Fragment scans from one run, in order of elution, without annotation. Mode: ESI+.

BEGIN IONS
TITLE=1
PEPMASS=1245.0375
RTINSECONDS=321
110.074 21
129.104 100
136.077 20
221.095 20
240.104 38
241.105 20
257.201 21
258.114 66
329.153 42
330.160 20
458.198 41
459.201 17
480.290 18
608.390 17
END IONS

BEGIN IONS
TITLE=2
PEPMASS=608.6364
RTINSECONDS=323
110.071 58
129.102 100
156.074 70
157.079 23
159.090 29
173.130 27
213.087 38
225.096 28
232.110 29
249.093 31
271.108 30
300.162 27
312.151 24
596.265 31
END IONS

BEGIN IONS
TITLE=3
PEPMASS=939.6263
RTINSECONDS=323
104.052 42
129.102 72
136.076 29
185.092 26
187.069 28
187.144 27
201.124 34
203.065 27
215.137 44
243.130 27
260.105 100
300.117 27
344.180 40
373.188 42
END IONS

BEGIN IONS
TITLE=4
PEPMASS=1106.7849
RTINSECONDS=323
110.070 38
112.040 45
120.080 52
129.065 29
129.101 100
136.077 30
240.096 82
258.107 68
277.119 30
329.145 68
458.185 32
480.281 38
608.382 31
949.008 29
END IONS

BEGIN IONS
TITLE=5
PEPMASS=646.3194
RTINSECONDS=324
104.052 20
136.076 11
169.059 14
201.121 24
206.099 16
229.156 29
233.161 16
251.119 100
252.123 16
253.116 27
279.115 44
280.119 14
392.197 22
644.004 13
END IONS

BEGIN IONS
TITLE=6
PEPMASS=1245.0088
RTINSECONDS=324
120.080 19
129.101 47
131.116 35
136.074 16
183.150 15
225.122 39
240.096 35
242.148 100
243.152 24
313.186 18
329.146 20
356.189 16
458.189 18
536.163 18
END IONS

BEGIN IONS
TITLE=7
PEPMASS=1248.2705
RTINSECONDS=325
120.080 24
129.103 27
131.117 37
136.075 15
207.113 22
214.154 24
225.124 26
235.109 16
242.149 100
243.152 18
258.109 18
313.187 35
339.201 18
1248.269 16
END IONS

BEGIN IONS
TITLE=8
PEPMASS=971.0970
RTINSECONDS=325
120.080 100
129.101 35
131.117 39
136.074 32
155.082 21
173.090 20
181.057 20
191.118 27
201.087 28
207.113 61
235.108 32
242.149 64
306.144 21
313.186 19
END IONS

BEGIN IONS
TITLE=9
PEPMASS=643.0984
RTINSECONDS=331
110.076 75
120.086 61
129.108 35
136.082 100
147.120 39
181.109 34
209.112 32
248.172 59
266.135 33
337.213 36
365.210 44
446.281 62
509.231 32
608.303 31
END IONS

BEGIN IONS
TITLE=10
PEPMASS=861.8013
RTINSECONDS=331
110.075 64
120.086 60
129.109 71
183.158 50
186.132 53
209.111 78
217.144 50
248.170 98
282.155 55
337.212 100
365.207 75
436.252 60
446.278 84
861.792 70
END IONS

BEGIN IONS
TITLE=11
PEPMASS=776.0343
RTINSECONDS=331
110.076 20
119.054 13
129.108 28
130.071 19
132.084 18
136.082 100
159.098 37
169.141 20
183.156 14
226.165 14
235.152 11
251.114 15
312.170 19
400.134 11
END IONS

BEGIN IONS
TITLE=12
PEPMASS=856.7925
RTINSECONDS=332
110.076 83
120.086 41
129.107 64
136.082 34
181.117 41
209.110 37
248.171 42
266.137 37
337.215 32
365.207 100
408.255 28
436.254 39
446.280 54
856.788 28
END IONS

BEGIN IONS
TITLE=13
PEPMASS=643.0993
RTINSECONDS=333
110.076 70
120.085 78
129.107 28
136.082 100
147.119 28
171.120 30
209.112 30
248.170 67
282.156 38
337.212 38
372.194 29
381.165 26
446.280 47
608.307 39
END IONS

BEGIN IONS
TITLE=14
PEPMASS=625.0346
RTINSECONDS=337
393.970 4
475.992 4
477.988 6
540.004 14
541.006 4
558.015 5
622.028 100
623.031 30
END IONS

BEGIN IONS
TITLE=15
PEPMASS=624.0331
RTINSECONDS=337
477.987 5
540.005 11
558.015 4
622.029 100
END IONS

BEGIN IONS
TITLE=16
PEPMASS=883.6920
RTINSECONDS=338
110.072 77
120.079 53
129.102 100
130.063 40
136.076 95
155.117 39
159.090 45
169.092 47
171.114 40
173.127 62
201.125 55
243.133 37
617.352 37
871.489 41
END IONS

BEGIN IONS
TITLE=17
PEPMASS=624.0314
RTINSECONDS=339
477.988 5
540.004 11
622.029 100
END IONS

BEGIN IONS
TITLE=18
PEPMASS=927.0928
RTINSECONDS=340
120.077 32
126.056 49
129.101 62
136.075 31
256.166 33
259.093 83
301.101 49
302.104 32
343.208 41
430.143 100
543.226 40
614.266 42
622.025 33
685.299 43
END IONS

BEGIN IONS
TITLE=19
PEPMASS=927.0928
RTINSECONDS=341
110.071 59
129.101 30
136.075 32
199.106 35
215.137 32
226.120 35
242.086 32
256.160 30
259.094 38
301.102 64
430.141 100
543.228 32
610.835 30
685.304 43
END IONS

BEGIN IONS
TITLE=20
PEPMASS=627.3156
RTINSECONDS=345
201.122 11
203.064 11
240.131 12
257.168 9
333.154 10
395.964 12
502.212 10
541.015 10
542.014 11
614.649 10
622.026 11
623.042 10
624.031 100
625.035 21
END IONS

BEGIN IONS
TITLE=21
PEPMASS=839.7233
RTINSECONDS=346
110.071 29
120.081 100
129.102 65
136.075 59
155.079 31
159.090 34
173.128 39
183.152 33
201.118 36
229.112 27
244.091 30
258.102 33
259.091 28
330.059 29
END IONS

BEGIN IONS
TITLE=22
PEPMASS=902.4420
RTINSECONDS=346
110.070 27
120.082 27
129.102 100
136.076 33
181.095 25
185.130 36
187.146 30
230.152 25
242.112 37
292.166 26
341.182 36
470.226 38
542.256 25
805.916 26
END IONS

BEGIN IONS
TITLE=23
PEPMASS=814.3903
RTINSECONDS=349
110.070 41
120.080 100
129.101 60
136.075 25
171.112 30
181.097 27
199.107 49
226.120 30
243.133 21
315.165 27
318.162 57
337.198 24
365.191 25
436.225 25
END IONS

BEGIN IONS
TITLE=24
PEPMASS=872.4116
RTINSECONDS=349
129.102 29
159.090 46
175.087 32
185.166 29
201.129 36
203.083 64
260.104 100
276.129 31
345.194 63
374.193 30
416.191 28
451.226 28
564.304 33
795.396 29
END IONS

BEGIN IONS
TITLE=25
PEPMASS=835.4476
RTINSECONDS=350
110.070 35
120.080 47
129.101 100
136.075 82
159.092 58
183.114 56
185.093 56
242.113 87
245.089 45
278.155 36
341.178 58
344.143 67
470.222 45
612.296 37
END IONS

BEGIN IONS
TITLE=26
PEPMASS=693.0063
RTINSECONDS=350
120.080 56
129.102 42
136.075 39
147.110 18
183.147 14
200.098 15
240.133 14
248.163 15
251.102 100
252.104 16
279.097 16
309.157 14
336.114 31
446.265 27
END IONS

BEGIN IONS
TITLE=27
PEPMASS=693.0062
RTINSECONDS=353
120.080 46
129.063 27
129.101 100
136.073 33
218.148 26
226.157 33
229.119 28
232.105 26
240.132 36
251.101 74
276.130 27
326.170 34
540.003 28
602.016 58
END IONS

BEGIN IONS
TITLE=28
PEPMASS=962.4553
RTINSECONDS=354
129.103 55
130.064 26
157.095 25
183.149 24
185.091 38
235.143 30
242.114 61
243.132 29
342.181 24
374.166 100
375.161 27
541.258 30
627.310 33
628.308 25
END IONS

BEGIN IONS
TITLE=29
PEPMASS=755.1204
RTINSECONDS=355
104.053 19
110.070 22
120.081 100
129.102 61
136.074 38
146.092 28
155.081 37
159.087 20
169.133 19
183.149 36
213.084 24
231.094 28
240.088 20
643.997 22
END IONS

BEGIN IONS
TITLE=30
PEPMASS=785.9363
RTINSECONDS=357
110.070 42
120.079 100
129.102 54
136.075 86
159.092 45
171.111 43
185.093 34
201.122 38
204.084 38
217.136 49
227.102 33
227.176 42
233.165 34
245.127 37
END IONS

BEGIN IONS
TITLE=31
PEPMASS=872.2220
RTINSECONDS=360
110.069 33
120.080 52
129.101 100
136.075 53
159.089 47
169.098 28
186.125 25
201.123 29
234.126 28
244.091 24
245.080 26
254.148 28
258.143 26
687.354 26
END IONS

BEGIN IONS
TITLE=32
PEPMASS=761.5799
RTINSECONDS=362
110.073 20
119.049 21
120.080 36
129.102 62
136.075 100
159.091 28
166.059 38
220.107 21
237.133 50
350.215 29
417.713 36
418.217 23
451.259 22
551.292 31
END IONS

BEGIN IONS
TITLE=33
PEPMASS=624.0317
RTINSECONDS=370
477.988 5
540.004 11
558.015 5
622.029 100
END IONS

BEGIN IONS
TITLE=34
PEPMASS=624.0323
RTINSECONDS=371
477.987 5
540.005 13
558.015 4
622.029 100
END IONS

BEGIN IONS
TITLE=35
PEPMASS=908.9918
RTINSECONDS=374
120.082 45
129.102 73
131.080 34
136.075 100
159.088 37
168.062 26
169.132 24
199.065 32
201.122 28
204.087 32
258.145 32
359.198 26
430.234 27
834.425 57
END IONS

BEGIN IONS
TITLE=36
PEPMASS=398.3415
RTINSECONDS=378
115.959 30
133.972 9
140.996 6
243.939 7
247.931 6
295.983 7
309.949 8
313.198 5
313.953 5
333.946 6
338.205 6
355.952 10
373.971 5
398.340 100
END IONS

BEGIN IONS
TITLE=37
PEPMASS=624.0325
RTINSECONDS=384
393.970 4
477.988 6
540.005 14
558.016 5
622.030 100
END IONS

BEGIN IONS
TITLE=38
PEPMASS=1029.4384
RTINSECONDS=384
120.080 100
129.102 20
159.092 28
189.087 22
201.105 28
217.082 30
229.099 32
230.111 30
237.124 31
341.147 29
358.170 19
376.165 42
686.697 21
754.893 19
END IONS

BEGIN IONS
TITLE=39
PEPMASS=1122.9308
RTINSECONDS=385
120.081 100
129.102 65
191.117 48
201.105 74
213.088 46
217.080 48
229.098 58
237.123 58
257.127 55
271.105 72
376.168 72
489.255 54
763.908 61
971.985 52
END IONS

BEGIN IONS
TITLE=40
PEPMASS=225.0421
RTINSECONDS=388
151.023 13
178.965 6
180.980 6
191.000 72
192.000 28
192.998 12
194.002 6
196.972 7
207.032 54
208.032 15
209.011 77
210.011 26
211.008 18
225.042 100
END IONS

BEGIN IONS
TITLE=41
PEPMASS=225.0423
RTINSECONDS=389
118.997 7
133.013 6
151.023 16
164.987 8
191.000 92
192.000 32
192.996 17
196.973 15
207.031 75
208.031 27
209.012 90
210.013 39
211.009 21
225.043 100
END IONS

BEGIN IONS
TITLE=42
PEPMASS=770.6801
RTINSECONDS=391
110.072 54
120.079 29
129.101 100
130.062 21
136.075 71
159.090 28
185.091 20
187.105 28
201.121 25
234.125 20
235.104 24
249.157 40
251.104 27
277.150 27
END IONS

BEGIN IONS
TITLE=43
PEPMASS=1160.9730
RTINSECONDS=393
120.081 100
129.103 65
185.093 25
187.105 40
215.100 26
226.117 30
228.170 83
243.133 45
244.094 33
297.155 27
342.202 27
358.173 32
443.238 28
685.371 30
END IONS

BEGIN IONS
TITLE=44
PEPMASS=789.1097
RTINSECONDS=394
102.053 18
110.071 19
120.080 57
129.065 21
129.102 100
136.075 40
159.091 20
173.126 25
198.083 18
199.107 17
201.121 20
227.104 18
240.133 22
241.079 19
END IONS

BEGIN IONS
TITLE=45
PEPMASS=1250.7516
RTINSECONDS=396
110.070 38
129.102 58
136.074 54
187.145 34
209.088 35
225.096 100
226.116 70
233.126 41
246.180 43
316.188 30
361.206 34
380.143 30
500.770 39
532.318 31
END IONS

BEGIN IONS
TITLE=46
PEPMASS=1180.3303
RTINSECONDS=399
120.080 100
129.102 86
136.077 33
216.097 40
225.123 29
259.106 26
346.138 26
356.143 26
889.031 27
996.578 28
997.070 33
1047.097 39
1047.603 35
1048.103 31
END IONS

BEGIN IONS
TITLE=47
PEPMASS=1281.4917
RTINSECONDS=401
110.070 27
120.079 78
129.101 100
216.096 34
242.151 49
259.103 40
284.121 30
716.448 40
823.508 52
824.506 35
889.527 35
996.582 36
1047.095 40
1047.598 66
END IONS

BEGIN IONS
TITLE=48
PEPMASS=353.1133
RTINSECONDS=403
102.993 5
111.998 7
121.004 7
130.009 11
139.015 6
149.023 16
167.996 20
177.001 29
186.007 53
195.012 100
204.017 38
209.027 7
223.043 14
251.022 5
END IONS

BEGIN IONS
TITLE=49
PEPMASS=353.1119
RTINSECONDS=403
93.988 5
102.993 7
111.998 7
121.003 6
130.009 13
149.022 20
167.995 21
177.000 32
186.006 57
195.011 100
204.016 35
209.026 8
223.042 12
225.041 5
END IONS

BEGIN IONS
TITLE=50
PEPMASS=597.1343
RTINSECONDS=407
189.028 4
207.035 7
225.048 4
233.015 10
245.080 7
251.026 18
269.038 12
281.053 71
282.056 9
299.065 100
300.068 20
317.075 25
375.042 8
393.053 15
END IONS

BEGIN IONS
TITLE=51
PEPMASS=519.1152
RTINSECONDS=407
149.023 22
189.025 28
207.037 51
225.048 42
233.015 75
243.058 31
251.026 71
269.037 100
297.024 29
298.023 15
299.019 16
315.036 98
317.032 31
333.048 25
END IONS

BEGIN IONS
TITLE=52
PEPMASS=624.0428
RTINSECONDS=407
477.996 4
540.015 12
558.026 4
622.040 100
END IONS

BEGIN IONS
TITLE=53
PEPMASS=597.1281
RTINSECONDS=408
149.022 8
225.044 6
233.014 11
251.023 25
269.034 14
281.050 55
282.052 10
299.062 100
300.065 23
301.060 5
317.072 29
318.077 6
375.037 10
393.048 12
END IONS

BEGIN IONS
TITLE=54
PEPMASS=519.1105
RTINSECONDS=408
149.024 26
189.024 28
207.034 67
225.043 43
233.013 62
243.057 29
251.023 83
252.026 27
269.036 97
297.022 37
315.031 100
317.029 20
333.043 32
335.041 25
END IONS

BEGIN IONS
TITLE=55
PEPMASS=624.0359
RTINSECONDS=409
477.992 4
540.008 11
558.019 4
622.034 100
END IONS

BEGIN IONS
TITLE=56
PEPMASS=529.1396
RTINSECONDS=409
149.024 12
189.024 10
207.033 21
208.035 12
225.043 31
233.011 36
243.056 17
251.024 37
251.077 9
269.034 54
307.049 95
308.052 9
325.061 100
326.067 13
END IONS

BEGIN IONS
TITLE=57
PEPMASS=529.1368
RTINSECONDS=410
149.021 15
189.023 23
207.031 25
225.042 27
233.011 47
243.051 13
251.023 49
252.024 10
269.033 67
287.043 20
307.048 67
325.059 100
326.061 24
377.028 13
END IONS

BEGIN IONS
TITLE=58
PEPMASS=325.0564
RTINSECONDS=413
109.097 13
139.015 13
149.023 100
150.025 28
159.866 12
163.008 15
186.001 20
195.013 21
204.018 13
207.031 16
225.041 16
251.018 29
251.070 15
323.218 19
END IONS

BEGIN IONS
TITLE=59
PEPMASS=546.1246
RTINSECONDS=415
149.022 46
189.031 19
207.034 47
225.046 28
233.011 29
248.946 24
251.020 40
251.065 19
269.034 23
279.029 49
287.044 20
323.019 25
324.039 50
342.050 100
END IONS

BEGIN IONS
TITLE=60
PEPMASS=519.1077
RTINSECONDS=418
149.020 17
177.056 20
189.023 25
207.032 63
225.043 37
233.011 58
243.054 22
251.023 52
269.034 80
281.080 18
297.020 53
315.030 100
317.025 30
333.040 42
END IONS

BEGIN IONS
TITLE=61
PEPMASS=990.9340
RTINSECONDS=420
102.055 25
120.079 92
133.062 27
136.075 42
199.106 43
216.097 32
227.100 46
229.081 35
235.106 28
242.145 32
244.092 100
319.193 27
357.137 61
357.178 28
END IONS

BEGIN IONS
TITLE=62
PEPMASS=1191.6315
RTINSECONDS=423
120.080 54
133.060 24
191.103 18
199.109 15
226.081 16
228.134 18
229.082 35
235.104 18
244.093 100
246.108 36
357.140 69
357.174 23
470.224 38
571.269 19
END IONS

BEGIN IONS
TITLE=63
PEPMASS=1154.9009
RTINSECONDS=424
120.081 78
129.102 100
130.105 30
136.076 48
155.080 43
169.098 36
201.125 37
213.084 33
274.117 32
275.170 33
327.202 34
859.782 30
893.992 33
944.016 33
END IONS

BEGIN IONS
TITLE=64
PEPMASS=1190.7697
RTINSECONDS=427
120.080 100
129.100 27
136.074 39
191.104 32
199.106 25
201.084 28
227.103 25
229.080 30
244.093 74
246.106 32
340.147 24
357.140 58
357.173 32
470.225 35
END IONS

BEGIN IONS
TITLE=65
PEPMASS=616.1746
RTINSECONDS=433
136.055 4
161.083 3
177.054 3
204.969 3
245.075 3
498.146 4
524.222 3
555.165 4
557.161 36
557.246 3
558.167 14
559.170 5
614.181 11
616.175 100
END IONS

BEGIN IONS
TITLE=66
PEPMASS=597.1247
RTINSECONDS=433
132.103 9
149.025 16
233.012 16
251.022 18
269.033 17
281.050 63
282.047 13
299.059 100
300.065 21
301.067 11
317.066 19
343.198 10
375.057 10
379.038 9
END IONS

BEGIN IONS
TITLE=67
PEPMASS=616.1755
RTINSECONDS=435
498.148 4
543.138 2
544.149 3
555.169 4
557.161 44
558.165 15
559.164 5
614.178 7
616.175 100
END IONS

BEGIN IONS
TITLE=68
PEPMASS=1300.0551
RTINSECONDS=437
120.081 60
129.101 78
136.077 99
204.133 57
235.019 51
308.085 58
326.169 41
393.090 43
522.132 71
631.333 46
794.398 100
907.484 48
1020.571 57
1091.608 37
END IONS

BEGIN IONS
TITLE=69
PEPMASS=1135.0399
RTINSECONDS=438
120.080 100
129.101 36
195.024 35
201.121 34
204.136 32
223.021 67
256.128 35
315.129 56
326.165 31
517.293 32
676.233 32
794.399 41
907.482 43
1091.605 32
END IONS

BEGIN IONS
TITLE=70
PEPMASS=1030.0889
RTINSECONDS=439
120.080 44
129.102 100
136.074 48
200.102 87
244.091 49
258.109 56
271.140 40
328.162 39
651.997 67
652.333 43
675.680 53
709.040 36
755.379 36
755.721 43
END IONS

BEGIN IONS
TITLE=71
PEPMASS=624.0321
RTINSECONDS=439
477.989 6
540.005 12
558.016 4
622.029 100
END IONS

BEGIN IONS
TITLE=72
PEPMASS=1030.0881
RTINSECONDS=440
120.080 58
129.102 80
136.075 38
200.104 100
240.133 30
244.092 31
257.125 37
271.138 54
332.229 33
358.169 35
651.992 36
652.330 45
709.366 32
731.708 33
END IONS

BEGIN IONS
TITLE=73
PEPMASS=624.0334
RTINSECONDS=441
477.987 5
540.004 12
622.029 100
END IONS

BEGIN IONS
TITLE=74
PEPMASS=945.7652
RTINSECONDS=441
110.073 30
120.080 100
129.102 86
130.062 29
136.075 86
159.090 35
204.133 54
215.141 30
259.103 30
261.158 28
284.198 28
315.131 33
522.125 29
794.408 35
END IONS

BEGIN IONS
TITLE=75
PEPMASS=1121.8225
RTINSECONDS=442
120.080 76
129.102 46
136.075 100
183.149 67
204.134 67
244.093 61
314.116 68
315.129 71
326.171 83
454.228 48
631.338 46
794.404 78
907.486 54
1020.566 52
END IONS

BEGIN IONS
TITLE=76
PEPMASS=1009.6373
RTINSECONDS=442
120.080 100
129.102 42
136.076 89
183.149 58
204.134 37
244.092 53
314.117 29
315.129 42
326.170 56
454.228 35
794.402 57
795.408 28
907.485 39
908.487 28
END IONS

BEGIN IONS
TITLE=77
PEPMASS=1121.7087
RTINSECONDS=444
120.081 83
129.102 47
136.075 69
183.148 75
204.133 55
244.093 53
314.116 66
315.129 59
326.170 100
454.228 50
631.338 43
794.404 86
907.484 79
1020.570 50
END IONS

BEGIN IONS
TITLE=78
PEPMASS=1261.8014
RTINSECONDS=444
183.148 34
204.134 45
314.116 57
315.128 40
326.171 100
454.227 61
525.264 36
631.340 43
741.321 49
794.402 70
795.407 33
907.488 50
1020.569 39
1091.611 52
END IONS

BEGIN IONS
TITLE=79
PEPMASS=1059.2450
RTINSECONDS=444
129.101 98
200.103 100
258.108 73
271.140 80
339.164 62
399.197 69
652.337 88
652.665 71
675.682 88
676.014 75
708.700 61
709.030 76
755.386 65
755.721 61
END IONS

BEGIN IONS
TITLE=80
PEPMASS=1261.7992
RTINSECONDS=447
120.080 37
129.102 37
204.134 62
314.117 58
326.171 100
454.229 50
525.264 37
631.337 43
741.322 52
794.404 53
795.406 46
907.487 65
1020.574 39
1091.608 39
END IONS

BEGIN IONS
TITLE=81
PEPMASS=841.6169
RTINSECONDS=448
110.071 32
120.080 93
129.102 68
136.075 100
171.113 29
217.064 28
240.134 27
242.149 30
244.092 46
284.197 25
315.129 32
326.173 29
454.229 23
794.403 26
END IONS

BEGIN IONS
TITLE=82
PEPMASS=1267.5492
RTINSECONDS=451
129.101 38
136.075 44
173.077 36
235.143 31
244.094 47
284.197 37
315.125 35
326.169 100
429.181 40
631.337 31
632.329 34
742.325 33
907.485 39
1020.557 33
END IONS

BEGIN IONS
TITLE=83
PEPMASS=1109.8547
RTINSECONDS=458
120.079 77
129.066 57
129.101 100
136.075 76
159.091 80
200.102 72
200.141 61
239.113 46
240.131 55
260.140 49
271.138 53
311.136 63
652.670 51
755.724 67
END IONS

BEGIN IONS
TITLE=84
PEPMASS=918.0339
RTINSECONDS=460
101.071 21
104.053 22
110.072 23
120.080 71
129.101 100
136.075 79
159.093 20
183.148 21
185.125 25
185.163 23
244.090 37
315.130 26
326.168 33
795.404 20
END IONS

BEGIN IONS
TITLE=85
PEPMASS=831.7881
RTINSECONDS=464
120.081 63
129.101 100
136.074 65
159.092 37
173.127 35
183.147 25
184.118 27
185.165 28
187.139 26
216.100 30
277.121 28
299.131 27
327.124 26
692.384 26
END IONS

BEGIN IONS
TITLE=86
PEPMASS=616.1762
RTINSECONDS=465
153.052 8
166.084 9
173.132 8
245.079 14
277.933 8
370.017 10
473.376 10
498.147 10
539.998 12
557.167 39
558.061 8
558.165 20
608.990 8
616.174 100
END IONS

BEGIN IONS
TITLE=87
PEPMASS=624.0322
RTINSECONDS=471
477.988 7
540.005 14
558.015 5
622.029 100
END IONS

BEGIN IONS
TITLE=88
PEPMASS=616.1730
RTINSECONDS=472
147.101 12
279.822 12
357.216 13
378.021 10
437.191 12
477.993 15
485.168 13
508.602 12
557.161 43
557.286 13
558.166 26
613.333 10
614.179 13
616.173 100
END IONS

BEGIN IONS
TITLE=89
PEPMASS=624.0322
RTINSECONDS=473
477.988 5
540.004 12
558.016 4
622.029 100
END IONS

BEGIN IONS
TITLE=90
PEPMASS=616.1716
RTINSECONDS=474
160.985 11
267.827 12
282.853 11
337.193 13
343.139 11
358.033 13
384.982 12
429.141 11
442.043 13
472.339 11
490.129 13
540.005 25
557.163 63
616.174 100
END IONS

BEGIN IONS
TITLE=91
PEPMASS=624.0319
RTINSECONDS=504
477.988 5
540.004 11
622.029 100
END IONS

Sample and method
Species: Homo sapiens
Acquired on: maXis
Preparation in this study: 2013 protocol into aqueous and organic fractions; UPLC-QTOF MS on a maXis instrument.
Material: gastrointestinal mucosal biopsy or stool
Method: aqueous extract, maXis
Dataset: Human dataset
